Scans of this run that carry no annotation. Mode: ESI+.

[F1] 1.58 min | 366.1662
ProductMz|Abund
120.0799|1000
136.0739|339
223.1069|248
201.0866|134
249.1231|109
121.0829|99
177.1019|83
178.0840|81
102.0537|44
84.0434|35
155.0801|34
186.0882|32

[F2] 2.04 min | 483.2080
ProductMz|Abund
136.0745|1000
265.1175|122
137.0780|113
281.1454|68
293.1123|62
203.0665|52
175.0708|43
118.0862|42
223.1069|41
217.1185|40
157.0594|38
169.0957|34
130.0489|30

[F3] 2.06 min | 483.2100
ProductMz|Abund
136.0748|1000
265.1175|255
293.1123|117
137.0783|90
118.0836|82
189.1220|60
177.1025|59
217.1175|45
120.0814|43
110.0698|42
102.0522|41
266.1219|40
147.0420|40
281.1471|40
320.1226|39
205.0942|39
175.0689|38
201.0889|36

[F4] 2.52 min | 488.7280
ProductMz|Abund
120.0802|1000
255.1449|280
343.2082|204
458.2357|127
175.1171|102
177.1016|96
121.0831|96
288.0827|80
201.1219|74
272.1711|73
243.1325|73
276.1346|68
129.0656|53
359.1229|53
344.2094|53
256.1496|50
229.1170|45
173.0535|42

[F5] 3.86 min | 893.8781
ProductMz|Abund
462.2672|1000
480.2780|385
463.2700|292
498.2874|256
337.2528|172
481.2814|114
464.2678|100
499.2927|75
482.2831|46
338.2545|38
126.0209|36
516.2968|35
319.2418|33

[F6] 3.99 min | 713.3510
ProductMz|Abund
364.1502|1000
235.1062|768
207.1121|631
120.0801|234
477.2341|216
365.1534|165
237.1220|144
236.1107|135
208.1156|129
243.1346|121
215.1381|121
233.1633|89
261.1587|89
478.2365|77
247.1441|64
624.3024|59
390.2019|55
229.1546|54

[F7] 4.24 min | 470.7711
ProductMz|Abund
345.1436|1000
346.1449|174
169.0949|144
271.0612|112
86.0982|107
177.0164|106
141.0988|85
120.0810|72
159.0902|55
190.1331|50
195.0240|49
429.2746|47
243.1388|46
451.2973|42
189.1245|42

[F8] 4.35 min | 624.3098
ProductMz|Abund
622.0292|1000
540.0060|108
477.9895|44
558.0161|38

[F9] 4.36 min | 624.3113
ProductMz|Abund
622.0289|1000
540.0050|113
477.9894|45
558.0162|42

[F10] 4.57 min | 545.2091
ProductMz|Abund
429.2999|1000
430.3037|409
411.2898|257
393.2765|133
527.1956|123
412.2935|123
447.2390|80
355.2587|79
545.2067|79
429.2351|78
409.1862|73
411.2164|68
427.1952|67
431.2974|66
543.3248|66
147.1150|58
253.1892|42
227.1787|39

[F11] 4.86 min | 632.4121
ProductMz|Abund
355.2639|1000
481.2469|448
465.2515|440
373.2741|411
447.2409|313
356.2656|307
445.2254|284
463.2359|249
353.2469|171
337.2495|139
466.2504|132
429.2306|129
482.2491|124
374.2798|122
371.2572|97
159.1154|95
426.2519|85
446.2258|84

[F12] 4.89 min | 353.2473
ProductMz|Abund
143.0845|1000
235.1471|946
145.0999|922
245.1525|792
183.1158|716
297.1840|701
225.1633|668
209.1319|649
157.1001|645
185.1316|639
271.1681|621
227.1423|603
253.1590|597
353.2476|592
169.1003|472
171.1157|443
317.2255|430
335.2365|425

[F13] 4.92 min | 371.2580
ProductMz|Abund
355.2638|1000
159.1157|989
133.1006|984
229.1579|852
147.1163|834
353.2473|830
119.0852|779
261.1831|639
371.2583|625
161.1318|590
185.1315|587
145.0997|544
335.2369|541
225.1638|513
135.1157|498
173.1305|481
105.0696|477
171.1166|459

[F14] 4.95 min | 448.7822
ProductMz|Abund
447.2419|1000
429.2300|249
355.2624|199
430.2346|89
159.1176|89
446.2798|89
356.2666|71
411.2180|60
133.1005|52
195.1362|51
161.1300|50
147.1178|48
105.0680|47
373.2722|46
149.1319|45
121.1004|41
445.2264|41
446.7798|39

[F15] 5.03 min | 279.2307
ProductMz|Abund
201.0454|1000
219.0567|718
173.0492|153
202.0481|84
220.0576|81
95.0852|57
67.0530|46
141.0049|43
154.0694|41

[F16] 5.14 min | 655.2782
ProductMz|Abund
655.2779|1000
596.2612|25
622.0251|14

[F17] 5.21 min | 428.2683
ProductMz|Abund
355.2628|1000
356.2660|261
411.2210|185
245.1532|73
159.1156|62
213.1625|62
373.2734|55
227.1787|54
412.2230|47
247.1699|46
147.1155|46
393.2110|41
199.1476|41
161.1319|39
145.1009|37
337.2531|36
273.1847|32
261.1840|32

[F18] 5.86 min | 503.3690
ProductMz|Abund
503.3716|1000
501.3544|440
500.3459|81
315.1925|52
485.3599|51
135.1177|37
357.2411|28

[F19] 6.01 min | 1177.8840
ProductMz|Abund
357.2786|1000
358.2819|254
375.2890|176
785.5925|137
786.5960|73
339.2679|51
376.2924|46
359.2849|34

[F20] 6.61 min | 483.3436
ProductMz|Abund
483.3428|1000
481.3336|164

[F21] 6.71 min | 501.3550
ProductMz|Abund
501.3558|1000
499.3499|137
499.3141|127
467.2956|70
347.1547|52

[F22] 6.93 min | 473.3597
ProductMz|Abund
473.3582|1000
165.0909|108
201.0071|95
451.2718|65
139.0252|49
471.2785|49
471.3477|44
184.0013|41

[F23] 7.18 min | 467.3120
ProductMz|Abund
467.3120|1000
149.0951|243
317.2453|94
464.3049|86
339.2211|86
150.0950|70
357.2310|64
189.1336|37
149.1273|26

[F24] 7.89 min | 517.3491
ProductMz|Abund
515.3346|1000
517.3473|358
329.1905|54

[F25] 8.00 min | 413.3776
ProductMz|Abund
149.0954|1000
189.1273|538
150.0978|130
175.1114|85
190.1312|80
203.1416|70
413.3824|36
121.1015|36
174.1008|31

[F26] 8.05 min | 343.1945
ProductMz|Abund
343.1926|1000
147.0007|43
151.0096|42

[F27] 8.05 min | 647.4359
ProductMz|Abund
343.1943|1000
361.2043|439
344.1982|203
362.2082|117

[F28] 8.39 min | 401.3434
ProductMz|Abund
137.0587|1000
177.0904|258
138.0636|128
163.0725|103
115.9673|80
191.1065|78
133.9728|58
148.9609|53
116.9693|49
117.9599|46

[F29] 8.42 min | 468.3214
ProductMz|Abund
468.3205|1000
319.2584|247
172.0473|103
187.0353|95
151.0737|36
320.2637|36
173.0533|31
213.0843|21
188.0377|18
191.0654|16

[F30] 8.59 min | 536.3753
ProductMz|Abund
236.0740|1000
500.3573|265
237.0762|153
501.3604|99
238.0664|71
518.3597|51

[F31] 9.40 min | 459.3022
ProductMz|Abund
291.1145|1000
347.1774|817
235.0507|704
348.1797|257
292.1163|183
236.0552|158
403.2428|102
457.3456|55
159.0230|45
147.1148|41

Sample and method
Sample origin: Mus musculus
Instrument: impact
Sample: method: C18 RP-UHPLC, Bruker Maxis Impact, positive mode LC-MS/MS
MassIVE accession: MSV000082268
